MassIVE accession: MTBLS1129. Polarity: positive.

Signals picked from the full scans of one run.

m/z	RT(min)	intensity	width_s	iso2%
940.070	3.36	2.2e4	6	-
846.372	3.36	1.6e4	5	-
509.251	3.36	9.9e3	2	-
942.408	3.36	5.0e3	3	-
940.296	3.37	1.2e4	5	-
940.405	3.37	7.8e3	6	-
675.332	3.37	5.3e3	2	-
474.864	3.37	2.4e4	2	-
692.818	3.37	2.2e4	2	-
711.792	3.37	1.4e4	2	-
703.807	3.37	8.7e3	2	-
594.546	3.37	5.4e3	2	-
566.564	3.38	5.0e3	2	-
758.414	3.39	6.6e3	3	-
922.843	3.39	4.0e4	3	-
922.955	3.39	2.4e4	4	-
926.607	3.39	8.6e3	3	-
927.059	3.39	7.9e3	4	-
758.594	3.39	7.6e3	3	-
834.557	3.39	6.6e3	3	-
924.944	3.39	6.1e3	3	-
655.955	3.39	6.0e3	2	-
783.686	3.39	5.7e3	3	-
656.351	3.39	5.0e3	3	-
923.281	3.39	4.8e3	3	-
427.670	3.40	3.7e4	2	-
509.139	3.40	2.7e4	2	37
377.184	3.40	2.7e4	2	29
463.143	3.40	2.4e4	3	34
126.127	3.40	2.0e4	2	-
447.387	3.40	2.0e4	3	-
855.371	3.40	1.6e4	2	83
526.129	3.40	1.1e4	3	-
755.515	3.40	9.1e3	4	-
429.394	3.40	7.5e3	2	-
925.057	3.40	6.2e3	4	-
871.646	3.40	6.0e3	2	-
924.833	3.40	6.0e3	3	-
335.171	3.40	5.8e3	2	-
760.592	3.40	5.3e3	2	-
532.142	3.40	5.0e3	3	-
389.210	3.41	1.3e4	2	-
584.351	3.41	9.2e3	2	-
832.653	3.41	6.5e3	2	-
932.940	3.41	6.1e3	4	-
473.273	3.41	6.6e3	2	-
832.454	3.41	5.7e3	3	-
545.128	3.42	5.4e3	3	-
388.193	3.42	2.7e4	2	-
812.416	3.42	1.4e4	3	-
654.346	3.42	1.2e4	3	-
654.544	3.42	8.3e3	2	-
653.944	3.42	7.6e3	2	-
545.454	3.42	7.3e3	3	-
362.147	3.42	5.8e3	2	-
542.718	3.43	1.2e4	2	-
545.282	3.43	1.2e4	2	-
203.063	3.43	1.1e4	3	-
523.745	3.43	7.4e3	2	-
278.211	3.43	1.4e4	2	-
363.516	3.43	1.2e4	2	-
805.385	3.43	1.1e4	2	-
805.588	3.43	9.6e3	2	-
544.770	3.43	9.2e3	2	-
536.788	3.43	5.3e3	2	-
805.182	3.44	9.7e3	2	-
637.866	3.44	2.5e4	2	-
646.321	3.44	9.2e3	2	-
658.968	3.44	5.2e3	2	-
411.378	3.45	8.6e3	1	-
397.176	3.45	8.0e3	2	-
968.975	3.45	7.9e3	2	-
363.168	3.45	6.5e3	2	-
522.813	3.46	1.2e4	2	-
638.014	3.46	9.3e3	2	-
691.359	3.46	7.3e3	2	-
638.687	3.46	5.4e3	2	-
522.806	3.46	1.2e4	3	-
648.549	3.47	5.7e3	2	-
573.281	3.47	1.2e4	2	-
395.172	3.47	8.5e3	2	-
592.252	3.47	8.0e3	1	-
648.742	3.47	6.7e3	2	-
600.507	3.47	6.4e3	2	-
563.325	3.47	5.8e3	3	-
584.271	3.47	5.2e3	2	-
469.437	3.47	5.0e3	2	-
304.247	3.48	7.6e3	2	-
177.951	3.48	5.1e3	3	-
600.313	3.48	4.9e3	3	-
654.862	3.49	5.8e3	2	-
284.057	3.49	7.2e3	3	-
331.210	3.50	7.6e3	4	-
236.999	3.50	5.4e3	18	-
241.981	3.52	2.4e4	2	-
231.908	3.52	7.9e3	16	-
273.953	3.52	6.6e3	29	-
623.124	3.53	2.1e4	3	-
623.320	3.53	1.4e4	3	-
622.718	3.53	1.2e4	3	-
623.522	3.53	6.3e3	2	-
622.920	3.54	2.3e4	2	-
778.400	3.54	1.2e4	2	-
778.152	3.54	7.7e3	2	-
193.131	3.54	6.8e3	3	-
712.049	3.55	3.4e4	2	-
551.788	3.55	1.2e4	2	-
279.096	3.55	7.7e3	2	-
678.768	3.55	7.6e3	2	-
255.945	3.56	1.2e4	50	-
678.570	3.56	9.1e3	2	-
689.879	3.56	8.0e3	3	-
847.963	3.56	7.8e3	2	-
848.210	3.56	6.9e3	2	-
177.949	3.56	4.9e3	3	-
563.556	3.56	5.8e3	2	-
779.406	3.57	6.3e3	3	-
598.823	3.58	8.7e3	2	-
599.074	3.58	1.2e4	2	-
695.880	3.60	3.9e4	2	-
476.908	3.60	2.1e4	2	-
706.870	3.60	1.8e4	2	-
714.855	3.60	1.6e4	2	-
613.340	3.60	1.1e4	2	-
940.480	3.60	6.4e3	2	-
771.905	3.60	5.4e3	2	-
236.168	3.60	5.1e3	3	-
489.556	3.60	4.8e3	2	-
236.164	3.61	5.4e3	3	-
149.059	3.62	1.4e4	3	-
861.426	3.63	1.7e4	2	-
279.092	3.63	8.2e3	22	-
525.052	3.63	7.9e3	3	-
525.250	3.63	7.1e3	3	-
655.815	3.63	6.3e3	3	-
647.073	3.63	2.4e4	3	-
656.060	3.63	9.8e3	2	-
736.147	3.64	2.5e4	2	-
745.882	3.64	7.7e3	2	-
703.572	3.64	5.5e3	20	-
786.414	3.64	5.1e3	3	-
736.648	3.64	4.1e4	2	-
456.185	3.64	1.5e4	2	-
745.892	3.64	7.5e3	3	-
596.911	3.64	6.6e3	2	-
597.112	3.64	6.2e3	2	-
981.185	3.64	5.7e3	2	-
745.638	3.64	4.9e3	2	-
788.932	3.65	6.8e3	2	-
331.204	3.65	8.3e3	2	-
272.936	3.65	7.1e3	4	-
737.402	3.68	1.5e4	3	-
711.398	3.68	2.1e4	2	-
884.676	3.68	1.4e4	3	-
737.236	3.68	1.3e4	2	-
884.879	3.68	1.3e4	3	-
884.477	3.68	1.1e4	2	-
737.734	3.68	9.4e3	2	-
737.060	3.68	6.0e3	2	-
736.698	3.68	5.2e3	2	-
726.642	3.70	5.0e3	2	-
239.966	3.71	6.8e3	76	-
272.933	3.72	7.1e3	11	-
643.349	3.72	6.1e3	2	-
857.459	3.73	2.1e4	2	-
653.089	3.73	9.9e3	2	-
643.598	3.73	8.1e3	3	-
652.836	3.73	7.2e3	2	-
818.781	3.73	6.6e3	2	-
870.449	3.73	5.1e3	1	-
177.954	3.73	5.2e3	40	-
337.227	3.74	1.2e4	2	-
272.936	3.75	7.4e3	3	-
326.085	3.76	7.7e3	2	-
837.652	3.76	6.4e3	3	-
837.247	3.76	6.0e3	3	-
279.092	3.77	8.2e3	6	-
837.456	3.77	8.0e3	2	-
773.169	3.77	2.3e4	2	-
773.413	3.77	2.0e4	2	-
772.911	3.77	1.2e4	2	-
768.572	3.77	7.3e3	3	-
946.497	3.77	6.5e3	3	-
921.475	3.77	6.3e3	3	-
946.296	3.77	6.3e3	3	-
946.703	3.77	6.3e3	2	-
853.458	3.77	6.2e3	3	-
626.325	3.77	6.0e3	1	-
626.532	3.77	5.4e3	2	-
853.256	3.77	4.8e3	2	-
914.292	3.78	3.9e4	2	-
761.745	3.78	3.9e4	2	-
913.889	3.78	3.3e4	2	-
762.246	3.78	2.9e4	2	-
914.492	3.78	2.7e4	2	-
773.160	3.78	2.0e4	2	-
761.580	3.78	1.9e4	3	-
914.692	3.78	1.4e4	2	-
913.692	3.78	1.3e4	3	-
989.514	3.78	1.0e4	2	-
921.682	3.78	9.0e3	2	-
768.069	3.78	8.6e3	2	-
788.920	3.78	7.3e3	3	-
921.879	3.78	7.2e3	3	-
853.664	3.78	5.1e3	3	-
660.344	3.78	5.1e3	2	-
929.157	3.79	1.2e4	3	-
706.859	3.79	1.1e4	2	-
930.161	3.79	9.0e3	2	-
697.372	3.79	8.2e3	2	-
385.146	3.79	2.6e4	2	-
705.642	3.79	6.3e3	2	-
231.910	3.79	6.1e3	8	-
697.626	3.79	6.0e3	2	-
706.606	3.79	5.8e3	2	-
461.148	3.80	1.4e4	2	39
505.720	3.80	7.9e3	2	-
791.127	3.82	6.4e3	3	-
790.838	3.82	5.8e3	3	-
872.221	3.83	1.5e4	2	-
844.052	3.83	1.3e4	2	-
844.450	3.83	1.0e4	2	-
872.473	3.83	1.0e4	3	-
844.651	3.83	6.5e3	3	-
872.724	3.83	5.8e3	2	-
697.782	3.83	5.0e3	2	-
844.254	3.83	1.2e4	3	-
786.595	3.83	8.6e3	11	-
780.551	3.84	6.4e3	18	-
871.713	3.84	5.6e3	3	-
236.999	3.84	5.0e3	16	-
398.761	3.84	5.0e3	18	-
886.802	3.84	7.1e3	2	-
306.242	3.84	5.6e3	2	-
886.479	3.84	5.3e3	2	-
819.446	3.85	8.8e3	2	-
819.199	3.85	7.9e3	3	-
785.377	3.85	6.7e3	2	-
866.865	3.86	1.1e4	2	-
867.071	3.86	1.1e4	3	-
866.664	3.86	1.0e4	2	-
867.267	3.86	6.7e3	3	-
819.188	3.86	6.5e3	2	-
867.468	3.86	4.9e3	3	-
906.487	3.87	6.4e3	2	-
231.907	3.87	6.2e3	5	-
759.568	3.88	5.7e3	16	-
783.564	3.88	5.6e3	4	-
805.430	3.89	4.8e3	3	-
786.428	3.90	4.9e3	2	-
758.567	3.90	1.4e4	25	-
399.769	3.91	6.5e3	25	-
908.738	3.93	1.1e4	2	-
689.567	3.93	1.0e4	3	-
689.965	3.93	8.7e3	3	-
861.951	3.93	8.3e3	3	-
480.335	3.93	7.0e3	2	-
689.363	3.93	6.0e3	3	-
690.167	3.93	5.8e3	3	-
862.199	3.93	5.7e3	2	-
675.564	3.93	5.5e3	3	-
861.460	3.93	5.1e3	3	-
819.192	3.93	4.9e3	2	-
760.582	3.94	2.0e4	24	-
908.982	3.94	1.0e4	3	-
861.714	3.94	7.3e3	2	-
785.583	3.94	6.0e3	4	-
909.489	3.94	5.2e3	2	-
759.565	3.94	4.9e3	4	-
689.766	3.94	1.1e4	3	-
782.566	3.95	9.8e3	26	-
787.599	3.95	6.7e3	15	-
784.581	3.95	6.7e3	21	-
833.195	3.97	6.8e3	2	-
757.356	3.98	5.0e3	3	-
272.933	3.98	6.2e3	1	-
786.598	4.01	1.4e4	18	-
850.702	4.01	5.1e3	4	-
279.095	4.01	4.2e4	1	-
298.044	4.01	3.6e4	1	-
188.920	4.01	1.3e4	2	-
272.933	4.06	5.8e3	5	-
808.578	4.06	5.6e3	9	-
812.177	4.06	5.4e3	3	-
812.553	4.07	7.3e3	2	-
812.427	4.07	7.1e3	4	-
812.302	4.07	7.1e3	3	-
928.346	4.07	6.2e3	3	-
928.487	4.07	5.2e3	4	-
462.267	4.07	7.9e3	3	-
554.245	4.07	7.1e3	3	-
928.196	4.07	5.9e3	2	-
928.057	4.07	5.4e3	3	-
846.945	4.08	5.8e3	2	-
841.272	4.08	4.8e3	3	-
231.904	4.09	5.1e3	2	-
989.849	4.12	4.9e3	4	-
366.139	4.12	9.7e3	17	-
512.197	4.12	7.4e3	18	-
296.115	4.13	7.2e3	2	-
299.109	4.14	5.1e3	3	-
771.408	4.16	8.0e3	2	-
471.183	4.21	3.9e4	2	-
844.435	4.23	7.2e3	3	-
844.631	4.23	6.6e3	3	-
844.240	4.23	5.8e3	3	-
266.170	4.23	9.6e3	3	-
236.999	4.24	5.1e3	11	-
489.299	4.25	7.2e3	3	-
237.002	4.26	4.9e3	3	-
247.244	4.27	1.4e4	3	-
479.142	4.28	2.7e4	3	106
202.216	4.29	9.8e3	2	-
290.074	4.29	8.0e3	4	-
158.963	4.29	6.4e3	2	-
353.228	4.31	6.7e3	3	-
358.258	4.31	5.0e3	2	-
262.236	4.35	1.2e4	3	-
199.182	4.35	2.7e4	3	-
488.294	4.38	1.0e4	2	-
412.285	4.38	3.8e4	2	-
430.294	4.38	2.7e4	2	-
252.636	4.38	1.9e4	2	-
504.263	4.38	1.2e4	2	-
414.298	4.38	1.0e4	4	-
246.151	4.40	6.0e3	3	-
464.282	4.48	4.8e3	3	-
236.999	4.50	5.4e3	17	-
241.981	4.51	2.4e4	3	-
188.919	4.51	1.4e4	1	-
318.878	4.51	1.1e4	2	-
101.950	4.51	1.1e4	32	-
231.908	4.51	9.9e3	36	-
786.596	4.55	4.9e3	48	-
618.381	4.55	5.1e3	3	-
557.220	4.56	1.1e4	2	-
414.301	4.59	8.6e3	2	-
464.280	4.59	8.4e3	3	-
538.250	4.59	5.8e3	3	-
272.933	4.60	7.3e3	32	-
287.173	4.60	6.6e3	2	-
237.002	4.60	5.2e3	3	-
367.136	4.62	6.2e3	3	-
362.306	4.62	5.1e3	2	-
250.177	4.64	2.6e4	6	-
517.330	4.66	5.5e3	3	-
448.304	4.67	5.8e3	3	-
231.907	4.68	6.2e3	4	-
272.933	4.69	7.7e3	2	-
271.188	4.70	9.8e3	3	-
365.169	4.70	5.2e3	3	-
225.195	4.72	3.7e4	3	-
226.203	4.72	5.2e3	2	-
362.305	4.73	6.6e3	3	-
292.150	4.73	1.8e4	2	-
292.153	4.74	1.6e4	2	-
583.253	4.74	1.5e4	3	-
156.041	4.76	9.1e3	262	-
236.999	4.76	5.6e3	10	-
416.314	4.79	7.4e3	6	-
353.155	4.83	4.9e3	3	-
459.252	4.84	6.7e3	2	-
272.933	4.84	7.6e3	8	-
309.131	4.86	1.3e4	3	-
123.040	4.86	1.2e4	261	-
365.273	4.86	7.7e3	2	-
208.943	4.86	6.4e3	148	-
82.014	4.87	6.2e3	172	-
239.966	4.88	7.8e3	28	-
236.999	4.89	5.6e3	9	-
583.254	4.90	6.3e3	2	-
299.183	4.90	2.7e4	3	-
488.268	4.91	6.0e3	2	-
472.302	4.91	5.7e3	3	-
230.246	4.92	3.9e4	3	-
272.933	4.92	7.4e3	3	-
126.994	4.93	5.0e3	3	-
583.253	4.98	1.2e4	3	-
616.177	4.98	1.0e4	4	-
288.287	4.98	5.4e3	2	-
385.305	4.98	4.9e3	3	-
409.162	4.99	1.5e4	2	-
245.077	4.99	5.2e3	2	-
272.933	5.00	8.0e3	6	-
298.044	5.01	3.5e4	2	-
362.890	5.01	2.3e4	3	-
316.055	5.01	1.3e4	2	-
101.950	5.01	9.8e3	35	-
231.907	5.01	7.9e3	19	-
318.874	5.01	7.0e3	1	-
77.038	5.01	4.9e3	3	-
488.267	5.02	1.8e4	3	-
472.299	5.02	1.5e4	3	-
432.310	5.02	1.2e4	3	-
244.638	5.02	1.1e4	3	-
265.150	5.02	6.4e3	2	-
759.286	5.02	4.9e3	3	-
272.257	5.03	6.8e3	3	-
485.270	5.03	1.1e4	3	-
97.992	5.04	4.0e4	119	-
